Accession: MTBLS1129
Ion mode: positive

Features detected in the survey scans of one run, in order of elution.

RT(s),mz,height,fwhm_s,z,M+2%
254,103.954,2.1e3,9,-,-
255,373.221,2.1e3,2,-,-
255,307.183,3.0e3,3,-,-
256,356.076,2.2e3,2,-,-
257,292.073,3.8e3,2,-,-
257,218.977,2.4e3,4,-,-
257,470.135,2.1e3,1,-,-
257,290.074,8.6e3,4,-,-
257,257.979,3.0e3,5,-,-
258,202.217,6.9e3,2,-,-
258,218.974,2.9e3,58,-,-
259,239.966,6.6e3,3,-,-
259,526.259,2.6e3,2,-,-
259,255.010,2.5e3,5,-,-
260,231.910,4.8e3,6,-,-
260,257.979,3.0e3,2,-,-
260,782.578,2.1e3,4,-,-
260,256.954,2.9e3,21,-,-
261,262.236,1.0e4,2,1,-
261,241.976,2.1e3,8,-,-
262,273.958,3.2e3,3,-,-
263,232.203,2.7e3,1,-,-
263,249.918,2.3e3,8,-,-
264,226.215,3.4e3,2,-,-
264,323.081,2.5e3,3,-,-
264,245.135,3.4e3,3,-,-
264,163.073,3.1e3,3,-,-
265,229.139,3.1e3,15,-,-
265,627.534,2.8e3,23,1,-
265,255.010,2.8e3,21,-,-
266,210.185,3.4e3,3,-,-
266,239.962,6.5e3,2,-,-
266,239.966,7.0e3,5,-,-
267,257.975,3.2e3,3,-,-
268,219.896,3.0e3,16,-,-
268,329.158,2.7e3,3,-,-
268,218.977,2.6e3,2,-,-
269,255.013,2.6e3,3,-,-
269,278.027,2.3e3,11,-,-
269,126.995,4.5e3,4,-,-
271,318.878,9.6e3,1,-,-
271,151.035,8.3e3,118,-,-
271,280.097,6.1e3,1,-,-
271,273.955,6.1e3,39,-,-
271,101.948,5.8e3,3,-,-
271,231.907,5.4e3,3,-,-
271,90.526,4.4e3,138,-,-
271,167.548,3.7e3,35,-,-
271,282.903,3.2e3,12,-,-
271,192.137,2.3e3,3,-,-
272,181.122,2.9e3,3,-,-
272,353.143,2.8e3,3,-,-
272,169.042,2.6e3,2,-,-
272,266.094,2.4e3,2,-,-
274,558.229,6.7e3,2,-,-
274,557.219,6.3e3,2,-,-
274,627.529,2.7e3,4,-,-
275,239.966,7.5e3,7,1,-
276,232.203,2.5e3,2,-,-
276,287.173,6.4e3,2,1,-
277,249.915,2.2e3,4,-,-
277,603.535,2.6e3,34,-,-
277,257.975,3.2e3,3,-,-
277,367.135,5.9e3,3,-,-
277,231.910,5.0e3,3,-,-
277,282.907,3.1e3,6,-,-
277,759.569,2.1e3,6,-,-
278,167.551,3.6e3,3,-,-
278,219.899,3.1e3,4,-,-
278,239.966,7.3e3,4,-,-
278,250.177,1.0e4,6,-,-
278,229.139,2.9e3,12,-,-
278,298.039,2.8e3,10,-,-
279,760.578,3.3e3,8,1,-
279,627.538,2.7e3,8,-,-
280,279.092,8.8e3,220,-,-
280,282.903,3.1e3,3,-,-
280,257.979,2.9e3,8,-,-
280,126.994,4.1e3,3,-,-
280,301.075,3.9e3,24,-,-
281,249.918,2.2e3,15,-,-
282,271.188,1.1e4,3,-,-
282,241.976,2.3e3,3,-,-
283,247.176,2.9e3,3,-,-
283,247.179,3.7e3,3,-,-
283,223.063,3.0e3,3,-,-
283,137.987,2.3e3,156,-,-
284,308.125,2.5e3,2,-,-
284,239.969,7.4e3,3,-,-
284,229.142,2.9e3,5,-,-
285,236.999,5.0e3,77,-,-
285,298.045,2.8e3,5,-,-
286,156.041,7.9e3,315,-,-
286,165.046,6.7e3,181,-,-
286,215.092,4.8e3,141,-,-
286,239.966,7.7e3,8,-,-
287,359.291,3.9e3,2,-,-
287,206.189,3.0e3,2,-,-
287,167.548,4.0e3,11,-,-
287,278.027,2.7e3,22,-,-
287,301.072,2.6e3,4,-,-
287,260.166,6.8e3,3,-,-
288,760.577,2.5e3,5,-,-
288,260.925,2.4e3,75,-,-
288,224.017,2.4e3,2,-,-
288,298.039,2.3e3,2,-,-
289,126.102,2.2e3,101,-,-
289,219.896,3.3e3,19,-,-
289,257.979,3.1e3,6,-,-
290,282.903,3.4e3,12,-,-
290,353.155,2.3e3,2,-,-
290,216.089,2.4e3,5,-,-
290,603.539,2.3e3,7,-,-
290,241.976,2.4e3,5,-,-
291,760.587,2.7e3,4,-,-
291,218.977,2.6e3,4,-,-
291,255.013,2.8e3,2,-,-
291,169.044,2.8e3,26,-,-
291,123.040,1.2e4,282,-,-
291,309.132,5.7e3,3,-,-
292,365.274,5.0e3,2,-,-
292,343.295,3.1e3,3,-,-
292,255.157,3.9e3,2,-,-
294,350.140,3.2e3,3,-,-
294,282.907,3.1e3,3,-,-
294,171.139,2.6e3,3,-,-
294,125.082,2.4e3,7,-,-
294,208.943,5.8e3,161,-,-
294,256.266,2.8e3,3,-,-
294,347.267,2.2e3,2,-,-
295,301.284,3.2e3,3,-,-
295,257.975,2.9e3,2,-,-
295,491.239,2.1e3,3,-,-
296,603.539,2.4e3,3,-,-
296,239.966,7.5e3,9,-,-
297,229.142,2.7e3,2,-,-
297,167.549,4.5e3,22,-,-
297,231.907,5.4e3,32,-,-
297,216.089,2.2e3,3,-,-
298,344.218,7.5e3,2,-,-
298,82.014,5.1e3,273,-,-
298,219.896,3.4e3,13,-,-
298,255.010,2.9e3,16,-,-
298,301.070,2.7e3,3,-,-
299,288.291,1.2e4,2,1,-
299,385.306,4.7e3,2,-,-
299,168.565,2.1e3,88,-,-
300,112.006,2.4e3,136,-,-
300,229.139,3.0e3,3,-,-
300,171.993,2.3e3,189,-,-
301,316.055,1.3e4,2,-,-
301,280.098,6.3e3,2,-,-
301,273.955,6.0e3,35,-,-
301,100.112,3.4e3,1,-,-
302,272.257,1.1e4,3,-,-
302,254.246,7.7e3,2,-,-
302,268.241,2.4e3,2,-,-
302,126.989,4.5e3,56,-,-
302,147.035,3.9e3,47,-,-
302,260.238,3.3e3,3,-,-
303,282.903,3.4e3,18,-,-
303,241.976,2.4e3,6,-,-
304,200.236,1.6e4,3,1,-
304,414.756,2.3e3,19,-,-
304,217.104,2.3e3,3,-,-
304,184.002,1.2e4,253,-,-
305,255.945,1.2e4,94,-,-
305,760.582,2.6e3,9,1,-
305,169.976,2.6e3,42,-,-
305,249.915,2.2e3,3,-,-
305,272.936,7.6e3,3,-,-
305,301.075,3.2e3,43,-,-
305,229.142,2.9e3,3,-,-
306,443.235,3.5e3,2,-,-
306,257.975,2.8e3,2,-,-
306,414.762,2.1e3,4,-,-
306,158.960,9.4e3,172,-,-
306,245.914,2.2e3,21,-,-
306,535.205,9.5e3,2,1,106
306,318.105,7.6e3,3,1,48
308,219.896,3.2e3,36,-,-
308,125.087,2.3e3,3,-,-
309,254.246,1.3e4,3,1,-
309,214.252,9.6e3,3,1,-
309,475.242,2.7e3,3,-,-
309,249.918,2.1e3,5,-,-
310,348.989,6.0e3,4,-,-
310,350.986,5.3e3,4,-,-
310,251.000,2.8e3,3,-,-
310,327.007,2.6e3,4,-,-
310,329.003,3.0e3,4,-,-
311,173.929,2.5e3,75,-,-
311,414.758,2.3e3,2,-,-
311,419.240,4.9e3,3,1,-
311,255.010,2.7e3,4,-,-
312,272.933,8.2e3,42,-,-
312,256.299,5.7e3,3,-,-
312,231.907,5.2e3,14,-,-
312,168.023,3.8e3,204,-,-
312,257.975,3.1e3,7,-,-
312,289.104,3.3e3,3,-,-
312,288.287,5.9e3,3,-,-
312,73.532,4.0e3,275,-,-
313,228.267,6.0e3,3,-,-
313,169.976,2.4e3,32,-,-
314,344.280,5.8e3,2,-,-
314,298.039,2.3e3,12,-,-
314,249.915,2.1e3,3,-,-
314,256.954,3.3e3,94,-,-
314,261.110,2.2e3,16,-,-
315,167.547,3.9e3,2,-,-
315,154.004,2.6e3,166,-,-
315,627.532,3.2e3,40,-,-
315,125.087,2.4e3,4,-,-
316,257.979,2.7e3,2,-,-
316,126.994,4.1e3,3,-,-
316,760.574,2.7e3,4,-,-
316,790.556,2.7e3,43,-,-
316,238.216,5.7e3,3,-,-
316,125.083,2.5e3,2,-,-
316,260.238,2.5e3,2,-,-
317,218.977,2.4e3,3,-,-
317,219.899,2.8e3,3,-,-
317,839.463,6.2e3,3,-,-
317,839.262,5.5e3,3,1,-
317,839.659,5.2e3,3,-,-
317,847.054,4.3e3,3,-,-
317,839.862,3.6e3,3,-,-
317,847.250,3.3e3,3,-,-
317,840.066,2.2e3,3,-,-
317,242.285,2.2e3,3,-,-
317,846.852,3.3e3,3,-,-
317,847.450,2.5e3,4,-,-
318,344.874,2.7e3,68,-,-
318,840.057,2.1e3,3,-,-
318,282.907,3.1e3,6,-,-
318,245.914,2.3e3,18,-,-
318,260.925,2.2e3,15,-,-
318,445.364,2.2e3,3,-,-
319,125.085,2.6e3,2,-,-
319,167.547,3.7e3,5,-,-
320,272.936,7.2e3,3,-,-
320,298.276,3.5e3,3,-,-
320,209.190,3.1e3,5,-,-
320,278.027,2.8e3,83,-,-
320,165.987,2.4e3,52,-,-
321,324.235,1.1e4,2,1,-
321,185.114,6.4e3,58,-,-
321,168.028,4.3e3,3,-,-
321,282.903,3.7e3,14,-,-
322,169.045,3.0e3,54,-,-
322,242.282,2.4e3,10,-,-
322,184.985,2.1e3,3,-,-
324,255.010,2.8e3,24,-,-
324,218.974,2.2e3,4,-,-
324,217.104,2.7e3,7,-,-
325,415.211,7.4e3,3,1,-
325,231.907,5.1e3,11,-,-
325,461.271,4.0e3,2,-,-
325,514.314,2.8e3,3,1,-
325,453.166,6.8e3,3,1,12
325,514.319,3.2e3,3,1,-
326,346.198,1.6e4,3,1,-
326,268.261,6.9e3,3,1,-
326,125.082,2.6e3,11,-,-
327,230.119,8.2e3,3,2,-
327,247.115,3.9e3,3,2,-
327,362.173,2.3e3,3,-,-
327,325.138,1.6e4,2,1,-
327,307.127,1.4e4,2,1,-
327,482.321,1.0e4,3,1,-
327,521.217,9.0e3,3,1,-
327,459.632,8.7e3,2,-,-
327,538.208,4.4e3,3,1,-
327,475.443,2.9e3,2,-,-
327,381.200,2.6e3,3,-,-
327,159.076,1.4e4,3,-,-
328,168.026,3.5e3,9,-,-
328,301.132,3.3e3,2,-,-
329,395.326,3.0e3,3,-,-
329,226.148,2.2e3,3,-,-
329,337.233,5.2e3,3,-,-
330,255.942,1.1e4,3,-,-
330,293.208,5.5e3,3,1,-
330,627.533,3.6e3,22,-,-
330,468.308,4.0e3,3,1,-
330,147.038,3.1e3,3,-,-
330,457.230,6.6e3,3,1,-
331,188.919,1.1e4,1,-,-
331,318.878,9.4e3,1,-,-
331,77.038,3.4e3,2,-,-
331,361.868,2.5e3,2,-,-
331,539.209,1.1e4,3,-,-
331,61.008,6.7e3,184,-,-
331,273.955,2.9e3,8,-,-
331,218.974,2.2e3,7,-,-
331,255.945,1.2e4,47,-,-
331,239.966,7.7e3,13,-,-
332,258.278,5.2e3,2,1,-
332,318.299,1.4e4,3,1,-
333,225.911,3.6e3,91,-,-
333,272.200,8.9e3,3,-,-
333,256.171,2.9e3,2,-,-
333,126.989,4.2e3,4,-,-
333,256.168,2.8e3,3,-,-
334,459.379,5.1e3,3,1,-
334,165.987,2.8e3,21,-,-
334,282.907,3.4e3,15,-,-
335,414.756,2.7e3,25,-,-
335,217.104,2.6e3,6,-,-
335,149.081,2.4e3,37,-,-
336,455.385,6.8e3,2,1,-
336,125.081,2.5e3,3,-,-
337,382.316,1.1e4,3,1,-
337,370.357,4.3e3,5,-,-
337,603.533,3.2e3,70,-,-
337,346.310,2.5e3,3,-,-
337,375.210,2.4e3,3,-,-
337,175.132,5.9e3,3,-,-
337,104.107,1.3e4,3,-,-
337,282.281,5.3e3,3,-,-
337,149.059,3.6e3,2,-,-
337,321.135,3.4e3,4,-,-
337,552.259,2.6e3,3,-,-
337,353.079,2.3e3,3,-,-
338,253.633,1.1e4,3,-,-
338,490.290,4.1e3,3,-,-
338,295.609,2.1e3,2,-,-
338,229.139,3.3e3,33,-,-
338,263.201,2.9e3,2,-,-
338,273.955,2.7e3,9,-,-
339,126.990,4.2e3,20,-,-
339,111.009,2.3e3,124,-,-
339,217.101,2.5e3,5,-,-
339,257.979,2.5e3,4,-,-
340,452.273,3.8e3,3,-,-
340,311.254,2.5e3,3,-,-
340,239.969,7.4e3,6,-,-
340,500.276,5.9e3,2,1,-
340,350.253,4.9e3,5,1,-
341,266.638,7.1e3,3,-,-
341,437.195,2.8e3,12,-,-
341,384.297,2.7e3,3,-,-
341,389.248,2.5e3,3,-,-
341,266.641,8.0e3,3,-,-
341,290.639,2.5e3,3,-,-
341,325.198,2.1e3,4,-,-
341,542.322,6.2e3,3,1,-
341,760.577,3.5e3,6,-,-
341,125.086,2.8e3,5,-,-
341,516.307,2.3e3,3,-,-
341,446.315,2.2e3,3,-,-
341,228.267,1.3e4,3,1,-
341,282.907,3.5e3,5,-,-
341,603.540,2.8e3,3,1,-
342,316.320,3.5e3,2,1,-
342,147.037,3.3e3,5,-,-
342,257.975,2.5e3,8,-,-
342,216.950,2.4e3,26,-,-
343,241.175,2.8e3,4,-,-
344,266.284,1.3e4,3,1,-
344,322.273,9.5e3,2,1,-
344,252.269,5.3e3,2,-,-
344,264.268,4.3e3,3,-,-
344,278.638,2.6e3,2,-,-
344,518.327,6.5e3,3,1,-
344,278.641,2.5e3,3,-,-
344,441.211,2.8e3,2,-,-
345,149.059,4.3e3,3,-,-
345,625.246,2.1e3,3,-,-
345,354.283,3.4e3,9,-,-
345,237.002,3.5e3,3,-,-
346,358.166,7.0e3,2,-,-
346,363.148,5.2e3,3,-,-
346,255.010,2.3e3,8,-,-
346,205.121,2.3e3,2,-,-
346,416.338,6.8e3,4,1,-
346,445.338,2.7e3,4,1,-
346,245.615,6.7e3,3,-,-
346,447.182,6.1e3,3,-,-
346,434.266,3.7e3,3,-,-
346,311.257,3.5e3,3,1,-
346,246.122,2.8e3,2,-,-
346,491.237,2.6e3,3,-,-
346,475.272,2.1e3,6,-,-
347,474.256,4.5e3,3,-,-
347,490.224,4.1e3,3,-,-
347,174.129,2.4e3,3,-,-
347,325.197,4.1e3,3,-,-
347,242.282,6.1e3,3,-,-
348,275.644,5.1e3,3,-,-
348,435.282,4.3e3,3,-,-
348,236.999,3.7e3,13,-,-
348,317.113,2.3e3,3,-,-
348,578.276,1.2e4,3,1,-
348,494.554,1.1e4,2,-,-
348,308.615,7.3e3,3,2,-
348,595.265,4.3e3,3,1,-
348,476.312,3.1e3,3,-,-
348,300.628,3.1e3,3,-,-
